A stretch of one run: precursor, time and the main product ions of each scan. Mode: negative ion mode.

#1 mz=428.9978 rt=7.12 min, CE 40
409.000 (rel. 540); 388.995 (rel. 595); 368.981 (rel. 234); 348.993 (rel. 206); 340.988 (rel. 411); 318.986 (rel. 129); 302.990 (rel. 289); 300.982 (rel. 1000); 292.987 (rel. 199); 157.011 (rel. 654); 112.985 (rel. 284); 89.024 (rel. 445)

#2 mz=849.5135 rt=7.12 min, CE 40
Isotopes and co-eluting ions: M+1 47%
709.545 (rel. 418); 626.989 (rel. 206); 376.404 (rel. 185); 335.328 (rel. 186); 324.166 (rel. 196); 301.016 (rel. 437); 300.975 (rel. 1000); 294.355 (rel. 169); 280.952 (rel. 171); 216.121 (rel. 180); 159.117 (rel. 199); 78.959 (rel. 305)

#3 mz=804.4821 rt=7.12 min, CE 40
744.569 (rel. 172); 314.081 (rel. 99); 301.012 (rel. 168); 300.973 (rel. 187); 281.248 (rel. 967); 255.237 (rel. 365); 214.857 (rel. 196); 214.832 (rel. 1000)

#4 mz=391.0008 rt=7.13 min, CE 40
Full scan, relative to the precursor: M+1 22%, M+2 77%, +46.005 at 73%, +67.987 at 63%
391.001 (rel. 1000); 370.997 (rel. 339); 350.994 (rel. 494); 343.005 (rel. 92); 340.987 (rel. 107); 330.988 (rel. 166); 322.999 (rel. 111); 304.981 (rel. 360); 302.991 (rel. 298); 302.957 (rel. 82); 301.004 (rel. 178); 266.987 (rel. 118); 264.992 (rel. 76); 255.235 (rel. 94); 254.988 (rel. 135); 216.992 (rel. 113); 215.245 (rel. 882); 215.220 (rel. 168)

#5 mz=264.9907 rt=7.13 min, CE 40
264.990 (rel. 1000); 245.011 (rel. 23); 244.983 (rel. 236); 236.997 (rel. 19); 224.998 (rel. 31); 216.989 (rel. 246); 204.992 (rel. 20); 197.005 (rel. 14); 194.989 (rel. 13); 178.993 (rel. 96); 176.998 (rel. 26); 129.092 (rel. 11); 128.996 (rel. 19); 116.996 (rel. 17); 112.986 (rel. 44); 96.959 (rel. 611); 79.957 (rel. 24)

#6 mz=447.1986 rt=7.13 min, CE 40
426.995 (rel. 31); 379.210 (rel. 76); 333.209 (rel. 22); 311.223 (rel. 45); 310.931 (rel. 80); 300.992 (rel. 37); 242.943 (rel. 439); 225.007 (rel. 46); 215.095 (rel. 39); 215.068 (rel. 61); 193.087 (rel. 24); 174.956 (rel. 1000); 174.931 (rel. 26); 152.995 (rel. 96); 146.960 (rel. 440); 118.967 (rel. 37); 112.985 (rel. 119); 78.958 (rel. 47)

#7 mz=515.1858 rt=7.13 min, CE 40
495.012 (rel. 20); 379.211 (rel. 61); 311.226 (rel. 23); 310.931 (rel. 164); 301.007 (rel. 46); 300.965 (rel. 17); 242.944 (rel. 443); 174.956 (rel. 1000); 174.931 (rel. 33); 174.912 (rel. 13); 160.977 (rel. 14); 152.997 (rel. 13); 146.960 (rel. 465); 139.113 (rel. 16); 118.966 (rel. 29); 112.985 (rel. 116); 79.997 (rel. 12); 78.959 (rel. 13)

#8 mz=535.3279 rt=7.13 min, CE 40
535.330 (rel. 1000); 498.948 (rel. 103); 466.995 (rel. 101); 398.105 (rel. 96); 300.989 (rel. 235); 214.976 (rel. 92); 204.862 (rel. 98); 152.996 (rel. 161); 120.935 (rel. 92); 89.024 (rel. 164); 78.958 (rel. 147); 71.013 (rel. 105); 60.066 (rel. 100); 59.013 (rel. 157)

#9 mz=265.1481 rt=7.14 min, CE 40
265.148 (rel. 1000); 245.011 (rel. 12); 244.983 (rel. 237); 225.000 (rel. 48); 216.989 (rel. 257); 214.994 (rel. 14); 214.169 (rel. 213); 204.992 (rel. 21); 197.003 (rel. 23); 178.992 (rel. 99); 176.997 (rel. 30); 142.130 (rel. 17); 112.984 (rel. 63); 96.959 (rel. 666); 78.958 (rel. 18)

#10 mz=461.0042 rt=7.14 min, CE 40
460.998 (rel. 1000); 443.322 (rel. 124); 440.998 (rel. 420); 420.997 (rel. 177); 400.986 (rel. 268); 380.984 (rel. 245); 300.988 (rel. 463); 279.238 (rel. 134); 268.990 (rel. 109); 152.998 (rel. 187); 68.923 (rel. 99)

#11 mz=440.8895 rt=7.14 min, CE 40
421.002 (rel. 303); 400.994 (rel. 267); 395.181 (rel. 123); 380.984 (rel. 252); 352.988 (rel. 97); 304.914 (rel. 866); 301.011 (rel. 180); 300.971 (rel. 130); 182.843 (rel. 86); 174.955 (rel. 1000); 146.960 (rel. 753)

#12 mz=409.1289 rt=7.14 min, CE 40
409.129 (rel. 1000); 388.994 (rel. 359); 377.110 (rel. 121); 368.987 (rel. 253); 366.110 (rel. 73); 365.106 (rel. 81); 340.990 (rel. 227); 321.000 (rel. 107); 307.826 (rel. 71); 302.989 (rel. 165); 300.983 (rel. 167); 245.082 (rel. 469); 230.061 (rel. 287); 221.087 (rel. 82); 215.750 (rel. 727); 211.011 (rel. 78); 152.996 (rel. 184); 78.959 (rel. 82)

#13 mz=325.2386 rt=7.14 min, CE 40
325.243 (rel. 1000); 307.232 (rel. 102); 304.991 (rel. 342); 300.978 (rel. 148); 293.216 (rel. 220); 284.997 (rel. 125); 276.992 (rel. 68); 264.988 (rel. 260); 257.216 (rel. 79); 256.987 (rel. 128); 245.008 (rel. 65); 228.991 (rel. 65); 197.005 (rel. 72); 183.014 (rel. 178); 159.129 (rel. 70); 125.097 (rel. 57)

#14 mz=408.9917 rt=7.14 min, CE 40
407.005 (rel. 64); 388.995 (rel. 347); 377.105 (rel. 78); 368.985 (rel. 208); 360.951 (rel. 81); 348.995 (rel. 151); 341.278 (rel. 67); 340.990 (rel. 192); 321.000 (rel. 104); 302.989 (rel. 88); 300.990 (rel. 372); 245.083 (rel. 406); 230.061 (rel. 215); 213.950 (rel. 1000); 152.997 (rel. 141); 78.958 (rel. 60); 61.908 (rel. 53)

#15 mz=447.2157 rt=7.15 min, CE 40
447.216 (rel. 64); 426.999 (rel. 34); 406.991 (rel. 25); 379.210 (rel. 104); 340.991 (rel. 23); 333.208 (rel. 21); 311.222 (rel. 48); 310.930 (rel. 65); 242.944 (rel. 413); 225.008 (rel. 39); 214.245 (rel. 27); 174.955 (rel. 1000); 171.104 (rel. 24); 152.995 (rel. 163); 146.960 (rel. 420); 118.967 (rel. 28); 112.985 (rel. 170); 78.958 (rel. 64)

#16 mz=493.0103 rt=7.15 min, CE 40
493.005 (rel. 916); 472.999 (rel. 408); 452.990 (rel. 335); 432.999 (rel. 195); 392.989 (rel. 210); 301.002 (rel. 1000); 296.232 (rel. 268); 295.228 (rel. 766); 288.939 (rel. 314); 196.039 (rel. 211); 174.957 (rel. 166); 152.997 (rel. 194); 147.064 (rel. 176); 146.061 (rel. 372); 118.066 (rel. 161); 115.088 (rel. 472); 112.985 (rel. 229); 78.958 (rel. 780)

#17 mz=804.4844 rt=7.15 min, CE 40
744.558 (rel. 148); 341.141 (rel. 111); 329.993 (rel. 114); 301.014 (rel. 182); 300.978 (rel. 268); 281.249 (rel. 1000); 255.235 (rel. 246); 78.958 (rel. 141)

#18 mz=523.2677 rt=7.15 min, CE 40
523.267 (rel. 1000); 502.997 (rel. 108); 483.009 (rel. 103); 396.233 (rel. 59); 378.987 (rel. 63); 301.003 (rel. 163); 295.229 (rel. 425); 277.220 (rel. 112); 195.141 (rel. 168); 195.122 (rel. 70); 152.995 (rel. 259); 115.903 (rel. 52); 114.990 (rel. 126); 112.985 (rel. 262); 97.082 (rel. 63); 89.012 (rel. 60); 78.959 (rel. 128)

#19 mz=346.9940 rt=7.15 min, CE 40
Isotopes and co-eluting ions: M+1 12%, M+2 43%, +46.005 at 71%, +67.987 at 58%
346.992 (rel. 1000); 326.995 (rel. 268); 306.987 (rel. 207); 300.997 (rel. 220); 278.989 (rel. 126); 240.993 (rel. 143); 218.989 (rel. 48); 190.995 (rel. 76); 181.125 (rel. 47); 171.048 (rel. 39); 101.038 (rel. 40)

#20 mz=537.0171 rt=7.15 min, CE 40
537.015 (rel. 179); 491.272 (rel. 200); 429.699 (rel. 64); 300.987 (rel. 267); 248.964 (rel. 86); 214.021 (rel. 1000); 152.996 (rel. 125); 142.125 (rel. 62); 112.986 (rel. 248)

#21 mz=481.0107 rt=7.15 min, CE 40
461.003 (rel. 786); 440.987 (rel. 542); 400.992 (rel. 530); 381.001 (rel. 277); 300.984 (rel. 1000); 299.164 (rel. 497); 283.889 (rel. 289); 255.236 (rel. 908); 112.985 (rel. 311); 101.880 (rel. 270); 92.995 (rel. 248)

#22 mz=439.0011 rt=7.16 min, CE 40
439.002 (rel. 1000); 418.992 (rel. 295); 399.001 (rel. 267); 393.163 (rel. 315); 378.986 (rel. 324); 358.992 (rel. 213); 352.986 (rel. 234); 301.013 (rel. 214); 300.975 (rel. 174); 238.247 (rel. 144); 214.271 (rel. 141); 182.988 (rel. 139); 166.925 (rel. 185); 158.040 (rel. 131); 142.873 (rel. 147); 64.992 (rel. 176); 57.993 (rel. 157)

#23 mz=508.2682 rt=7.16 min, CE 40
490.261 (rel. 135); 304.921 (rel. 120); 300.988 (rel. 479); 293.212 (rel. 1000); 257.949 (rel. 101); 223.136 (rel. 98); 196.040 (rel. 139); 174.956 (rel. 206); 152.997 (rel. 104); 140.013 (rel. 133); 125.861 (rel. 109); 78.959 (rel. 314)

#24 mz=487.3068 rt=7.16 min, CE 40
487.309 (rel. 1000); 467.010 (rel. 293); 447.001 (rel. 177); 443.324 (rel. 325); 426.990 (rel. 185); 406.997 (rel. 100); 378.989 (rel. 102); 366.985 (rel. 89); 322.995 (rel. 154); 315.200 (rel. 93); 300.987 (rel. 572); 57.034 (rel. 172); 53.923 (rel. 89); 52.893 (rel. 83)

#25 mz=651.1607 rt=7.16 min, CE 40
634.098 (rel. 96); 536.273 (rel. 95); 532.996 (rel. 86); 301.007 (rel. 137); 278.709 (rel. 79); 229.968 (rel. 82); 215.110 (rel. 1000); 174.957 (rel. 112); 112.986 (rel. 92); 54.913 (rel. 69)

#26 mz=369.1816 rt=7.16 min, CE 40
369.179 (rel. 1000); 348.997 (rel. 422); 328.991 (rel. 427); 301.173 (rel. 133); 300.980 (rel. 274); 288.993 (rel. 116); 264.992 (rel. 189); 252.991 (rel. 165); 240.991 (rel. 119); 232.917 (rel. 320); 216.992 (rel. 117); 213.978 (rel. 670); 213.951 (rel. 684); 174.958 (rel. 328); 164.926 (rel. 959); 146.962 (rel. 220); 136.933 (rel. 308); 79.957 (rel. 128)

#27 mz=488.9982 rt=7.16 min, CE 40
489.004 (rel. 747); 469.001 (rel. 461); 449.001 (rel. 219); 428.992 (rel. 202); 417.015 (rel. 163); 409.001 (rel. 311); 397.073 (rel. 174); 314.988 (rel. 213); 300.978 (rel. 507); 284.933 (rel. 350); 260.962 (rel. 158); 216.945 (rel. 330); 148.956 (rel. 1000); 123.004 (rel. 145); 120.962 (rel. 321)

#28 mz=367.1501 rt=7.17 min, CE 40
367.153 (rel. 281); 347.001 (rel. 68); 326.993 (rel. 80); 321.321 (rel. 54); 306.983 (rel. 28); 300.998 (rel. 45); 299.163 (rel. 1000); 280.986 (rel. 38); 278.989 (rel. 36); 276.138 (rel. 13); 248.296 (rel. 17); 240.991 (rel. 24); 231.178 (rel. 64); 216.276 (rel. 71); 180.989 (rel. 84); 140.854 (rel. 17); 101.931 (rel. 15); 98.997 (rel. 14)

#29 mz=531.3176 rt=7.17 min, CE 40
510.991 (rel. 126); 471.005 (rel. 125); 463.171 (rel. 158); 450.988 (rel. 114); 411.000 (rel. 120); 395.180 (rel. 384); 301.008 (rel. 148); 300.970 (rel. 187); 295.228 (rel. 1000); 295.091 (rel. 365); 277.221 (rel. 129); 265.153 (rel. 115); 255.057 (rel. 182); 253.096 (rel. 276); 190.930 (rel. 140); 146.962 (rel. 109); 146.938 (rel. 140); 112.985 (rel. 187)

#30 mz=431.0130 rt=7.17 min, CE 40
410.999 (rel. 227); 390.994 (rel. 348); 370.996 (rel. 208); 350.991 (rel. 224); 344.983 (rel. 141); 302.989 (rel. 126); 301.004 (rel. 259); 300.966 (rel. 195); 264.993 (rel. 139); 226.970 (rel. 301); 215.270 (rel. 246); 215.245 (rel. 1000); 211.089 (rel. 110); 198.984 (rel. 127); 162.203 (rel. 106); 158.978 (rel. 777); 144.991 (rel. 100); 130.984 (rel. 293)

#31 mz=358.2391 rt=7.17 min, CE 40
338.993 (rel. 121); 300.997 (rel. 492); 290.095 (rel. 259); 245.195 (rel. 396); 220.100 (rel. 222); 214.808 (rel. 1000); 214.782 (rel. 594); 208.098 (rel. 702); 150.057 (rel. 211); 95.050 (rel. 127)

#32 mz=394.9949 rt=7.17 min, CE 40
394.995 (rel. 891); 374.995 (rel. 326); 354.989 (rel. 243); 334.999 (rel. 394); 328.988 (rel. 299); 326.990 (rel. 228); 314.991 (rel. 330); 301.000 (rel. 180); 295.092 (rel. 497); 255.055 (rel. 759); 240.993 (rel. 183); 227.062 (rel. 210); 214.800 (rel. 553); 214.760 (rel. 345); 190.928 (rel. 1000); 146.938 (rel. 977); 139.114 (rel. 225); 102.948 (rel. 834)

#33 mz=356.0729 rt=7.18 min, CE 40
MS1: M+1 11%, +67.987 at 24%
356.072 (rel. 133); 348.303 (rel. 10); 301.006 (rel. 23); 300.970 (rel. 21); 288.228 (rel. 21); 288.086 (rel. 1000); 288.050 (rel. 26); 220.100 (rel. 34); 175.112 (rel. 104); 147.118 (rel. 14)

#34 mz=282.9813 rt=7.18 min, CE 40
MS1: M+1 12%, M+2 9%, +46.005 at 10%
262.996 (rel. 271); 254.986 (rel. 1000); 242.992 (rel. 278); 235.001 (rel. 139); 223.003 (rel. 117); 216.988 (rel. 558); 214.995 (rel. 258); 194.990 (rel. 174); 178.995 (rel. 128); 166.993 (rel. 193); 52.940 (rel. 94)

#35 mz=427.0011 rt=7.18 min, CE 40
426.997 (rel. 1000); 406.999 (rel. 393); 386.995 (rel. 206); 366.996 (rel. 218); 346.994 (rel. 262); 340.984 (rel. 212); 301.008 (rel. 244); 290.989 (rel. 154); 290.953 (rel. 216); 222.964 (rel. 496); 154.974 (rel. 198); 126.074 (rel. 123); 116.996 (rel. 126); 112.985 (rel. 788); 69.104 (rel. 118)

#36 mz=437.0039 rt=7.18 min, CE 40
437.002 (rel. 1000); 424.344 (rel. 143); 416.991 (rel. 397); 397.003 (rel. 410); 377.000 (rel. 411); 356.991 (rel. 219); 300.997 (rel. 388); 232.919 (rel. 248); 221.744 (rel. 153); 174.957 (rel. 228); 164.929 (rel. 509); 162.913 (rel. 121); 67.988 (rel. 129); 60.892 (rel. 129)

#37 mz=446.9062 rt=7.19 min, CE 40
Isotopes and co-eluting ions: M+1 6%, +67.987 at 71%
426.990 (rel. 28); 406.986 (rel. 28); 379.210 (rel. 117); 340.988 (rel. 22); 333.208 (rel. 22); 311.227 (rel. 45); 310.931 (rel. 93); 300.994 (rel. 41); 242.943 (rel. 508); 225.010 (rel. 21); 174.955 (rel. 1000); 171.103 (rel. 22); 152.995 (rel. 119); 146.960 (rel. 535); 118.966 (rel. 49); 112.985 (rel. 170); 110.975 (rel. 60); 78.958 (rel. 62)

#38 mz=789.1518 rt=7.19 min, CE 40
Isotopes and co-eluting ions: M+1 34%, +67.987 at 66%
709.926 (rel. 245); 696.726 (rel. 118); 300.993 (rel. 1000); 207.201 (rel. 107); 196.773 (rel. 100); 143.087 (rel. 112); 76.068 (rel. 100)

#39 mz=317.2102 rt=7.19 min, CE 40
317.210 (rel. 51); 248.961 (rel. 29); 216.751 (rel. 21); 180.972 (rel. 119); 112.985 (rel. 1000)

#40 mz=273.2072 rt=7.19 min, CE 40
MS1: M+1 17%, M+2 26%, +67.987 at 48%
273.208 (rel. 1000); 252.994 (rel. 281); 233.008 (rel. 75); 232.987 (rel. 205); 227.204 (rel. 86); 216.991 (rel. 60); 216.761 (rel. 106); 215.974 (rel. 119); 215.951 (rel. 229); 215.930 (rel. 93); 204.992 (rel. 113); 185.004 (rel. 73); 178.994 (rel. 53); 169.009 (rel. 60); 166.993 (rel. 106); 155.146 (rel. 144); 116.996 (rel. 55); 71.050 (rel. 63)

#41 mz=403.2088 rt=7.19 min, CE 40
403.212 (rel. 82); 382.998 (rel. 299); 362.998 (rel. 222); 342.987 (rel. 123); 335.221 (rel. 1000); 334.999 (rel. 80); 322.997 (rel. 99); 317.213 (rel. 94); 316.988 (rel. 121); 314.993 (rel. 236); 314.953 (rel. 89); 302.991 (rel. 90); 300.982 (rel. 126); 266.989 (rel. 107); 223.133 (rel. 79); 221.744 (rel. 128); 181.188 (rel. 69); 129.091 (rel. 356)

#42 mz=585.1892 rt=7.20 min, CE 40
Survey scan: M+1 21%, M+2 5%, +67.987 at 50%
545.019 (rel. 33); 471.202 (rel. 89); 403.209 (rel. 52); 381.225 (rel. 268); 335.218 (rel. 158); 317.212 (rel. 27); 314.773 (rel. 31); 313.238 (rel. 185); 301.008 (rel. 94); 300.965 (rel. 47); 248.964 (rel. 110); 183.140 (rel. 60); 180.974 (rel. 118); 174.957 (rel. 52); 146.034 (rel. 28); 129.091 (rel. 137); 112.985 (rel. 1000); 99.081 (rel. 34)

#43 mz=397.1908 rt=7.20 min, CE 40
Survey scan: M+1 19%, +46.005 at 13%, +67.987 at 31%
397.191 (rel. 1000); 383.177 (rel. 50); 379.185 (rel. 40); 376.993 (rel. 66); 369.199 (rel. 22); 356.987 (rel. 64); 326.110 (rel. 26); 301.000 (rel. 39); 290.990 (rel. 44); 285.102 (rel. 175); 283.087 (rel. 67); 269.075 (rel. 21); 192.931 (rel. 29); 183.141 (rel. 27); 160.976 (rel. 166); 118.965 (rel. 80); 90.971 (rel. 31); 90.933 (rel. 22)

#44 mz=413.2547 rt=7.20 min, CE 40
392.988 (rel. 381); 386.427 (rel. 185); 372.999 (rel. 572); 367.159 (rel. 360); 364.990 (rel. 214); 352.992 (rel. 717); 333.003 (rel. 266); 328.990 (rel. 194); 324.993 (rel. 245); 314.885 (rel. 201); 312.993 (rel. 281); 306.985 (rel. 391); 301.002 (rel. 1000); 300.961 (rel. 401); 299.169 (rel. 299); 249.000 (rel. 194); 240.992 (rel. 239); 121.158 (rel. 198)

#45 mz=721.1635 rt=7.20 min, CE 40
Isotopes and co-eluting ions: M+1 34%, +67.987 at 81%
682.672 (rel. 479); 300.984 (rel. 1000); 112.985 (rel. 492); 110.861 (rel. 374); 78.971 (rel. 384)

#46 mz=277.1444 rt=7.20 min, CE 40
277.148 (rel. 580); 256.988 (rel. 107); 248.998 (rel. 25); 236.998 (rel. 49); 233.192 (rel. 45); 233.155 (rel. 386); 228.991 (rel. 70); 216.992 (rel. 41); 214.137 (rel. 330); 214.115 (rel. 20); 209.005 (rel. 26); 205.159 (rel. 1000); 192.989 (rel. 103); 188.999 (rel. 20); 167.981 (rel. 19); 140.996 (rel. 43); 96.952 (rel. 20); 59.013 (rel. 272)

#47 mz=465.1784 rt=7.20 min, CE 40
444.996 (rel. 70); 424.993 (rel. 57); 405.000 (rel. 41); 397.191 (rel. 1000); 364.993 (rel. 55); 357.371 (rel. 41); 301.008 (rel. 58); 285.106 (rel. 113); 283.091 (rel. 69); 225.788 (rel. 39); 214.971 (rel. 473); 192.932 (rel. 36); 160.978 (rel. 110); 152.996 (rel. 72); 96.960 (rel. 146); 86.087 (rel. 38); 78.958 (rel. 51)

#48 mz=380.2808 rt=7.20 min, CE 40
380.286 (rel. 1000); 363.258 (rel. 73); 335.260 (rel. 69); 334.207 (rel. 143); 319.268 (rel. 83); 312.227 (rel. 630); 311.226 (rel. 56); 300.989 (rel. 181); 294.220 (rel. 94); 243.949 (rel. 65); 234.120 (rel. 50); 175.959 (rel. 253); 174.955 (rel. 246); 172.107 (rel. 79); 171.104 (rel. 103); 147.965 (rel. 58); 146.960 (rel. 141); 139.113 (rel. 48)

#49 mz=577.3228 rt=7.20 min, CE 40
485.048 (rel. 117); 304.914 (rel. 994); 300.996 (rel. 389); 295.228 (rel. 773); 253.096 (rel. 146); 246.889 (rel. 129); 236.950 (rel. 138); 221.748 (rel. 208); 174.955 (rel. 1000); 161.908 (rel. 115); 148.959 (rel. 121); 146.960 (rel. 633); 104.954 (rel. 188)

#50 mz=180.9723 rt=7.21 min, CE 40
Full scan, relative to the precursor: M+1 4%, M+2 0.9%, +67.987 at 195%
166.026 (rel. 27); 163.062 (rel. 12); 160.987 (rel. 12); 151.005 (rel. 14); 112.985 (rel. 1000); 101.023 (rel. 37); 89.023 (rel. 35); 84.990 (rel. 14); 71.013 (rel. 32); 68.995 (rel. 22); 59.013 (rel. 34)

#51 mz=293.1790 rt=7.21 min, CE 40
293.180 (rel. 1000); 275.202 (rel. 57); 275.170 (rel. 58); 272.997 (rel. 145); 252.993 (rel. 134); 249.189 (rel. 101); 236.108 (rel. 35); 221.157 (rel. 71); 216.991 (rel. 69); 178.994 (rel. 55); 157.011 (rel. 189); 113.097 (rel. 65); 112.985 (rel. 46); 96.959 (rel. 330); 92.995 (rel. 40); 89.023 (rel. 302); 79.957 (rel. 69); 75.895 (rel. 31)

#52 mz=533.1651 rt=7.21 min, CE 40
513.007 (rel. 91); 472.999 (rel. 132); 465.184 (rel. 128); 433.011 (rel. 68); 397.192 (rel. 1000); 300.988 (rel. 208); 285.104 (rel. 130); 247.111 (rel. 70); 162.144 (rel. 77); 142.155 (rel. 74)

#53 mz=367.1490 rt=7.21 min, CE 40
367.153 (rel. 365); 347.001 (rel. 152); 326.995 (rel. 157); 321.321 (rel. 130); 306.988 (rel. 111); 300.984 (rel. 46); 299.225 (rel. 50); 299.162 (rel. 1000); 299.128 (rel. 147); 278.988 (rel. 65); 240.991 (rel. 57); 231.178 (rel. 60); 215.143 (rel. 162); 215.105 (rel. 108); 205.163 (rel. 47); 183.139 (rel. 58); 180.989 (rel. 164); 177.091 (rel. 191)

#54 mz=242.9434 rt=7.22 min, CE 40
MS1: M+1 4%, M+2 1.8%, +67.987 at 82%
202.992 (rel. 13); 174.955 (rel. 1000); 174.919 (rel. 11); 160.976 (rel. 33); 146.960 (rel. 752); 146.932 (rel. 10); 118.965 (rel. 156)

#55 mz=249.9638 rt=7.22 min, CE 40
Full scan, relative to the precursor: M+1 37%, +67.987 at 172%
181.977 (rel. 53); 180.975 (rel. 61); 159.205 (rel. 57); 113.988 (rel. 1000); 112.985 (rel. 924); 52.985 (rel. 40)

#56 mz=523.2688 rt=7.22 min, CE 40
523.266 (rel. 1000); 502.996 (rel. 108); 482.989 (rel. 68); 462.999 (rel. 78); 432.998 (rel. 64); 357.987 (rel. 59); 300.998 (rel. 197); 295.227 (rel. 317); 277.220 (rel. 176); 214.810 (rel. 538); 214.784 (rel. 325); 187.011 (rel. 66); 182.929 (rel. 67); 171.104 (rel. 150); 152.995 (rel. 292); 112.984 (rel. 301); 78.958 (rel. 106); 59.008 (rel. 67)

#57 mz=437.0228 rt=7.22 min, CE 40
417.001 (rel. 212); 396.998 (rel. 138); 376.994 (rel. 262); 301.001 (rel. 306); 290.990 (rel. 104); 268.206 (rel. 67); 252.993 (rel. 100); 240.965 (rel. 62); 232.918 (rel. 175); 213.879 (rel. 1000); 213.854 (rel. 129); 174.957 (rel. 174); 164.927 (rel. 370); 146.962 (rel. 81); 136.933 (rel. 180)

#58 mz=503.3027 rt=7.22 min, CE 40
503.309 (rel. 1000); 482.994 (rel. 380); 399.259 (rel. 414); 380.138 (rel. 256); 300.998 (rel. 635); 134.083 (rel. 198); 112.986 (rel. 223); 81.926 (rel. 186)

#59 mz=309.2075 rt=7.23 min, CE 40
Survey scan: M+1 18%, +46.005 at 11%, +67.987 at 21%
300.982 (rel. 121); 291.197 (rel. 1000); 288.996 (rel. 248); 268.988 (rel. 197); 247.210 (rel. 159); 241.183 (rel. 94); 240.993 (rel. 173); 240.934 (rel. 114); 216.099 (rel. 492); 209.118 (rel. 274); 204.992 (rel. 141); 185.120 (rel. 129); 171.104 (rel. 102); 165.129 (rel. 106); 112.985 (rel. 92); 110.976 (rel. 158); 104.953 (rel. 895); 96.959 (rel. 296)

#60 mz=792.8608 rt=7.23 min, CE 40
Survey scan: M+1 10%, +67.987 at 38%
709.418 (rel. 258); 337.055 (rel. 127); 300.991 (rel. 1000); 98.886 (rel. 140); 55.925 (rel. 113)

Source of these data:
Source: Triticum aestivum
Instrument: Thermo Q Exactive HF-X Orbitrap
Strain: Zhoumai 22
Material: grain
Method: negative polarity, C18
Extract: 80% methanol
This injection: chromatography: Reversed phase; Thermo Hypersil GOLD C18 (100 x 2.1mm, 1.9um); sample source: wheat grains
Study: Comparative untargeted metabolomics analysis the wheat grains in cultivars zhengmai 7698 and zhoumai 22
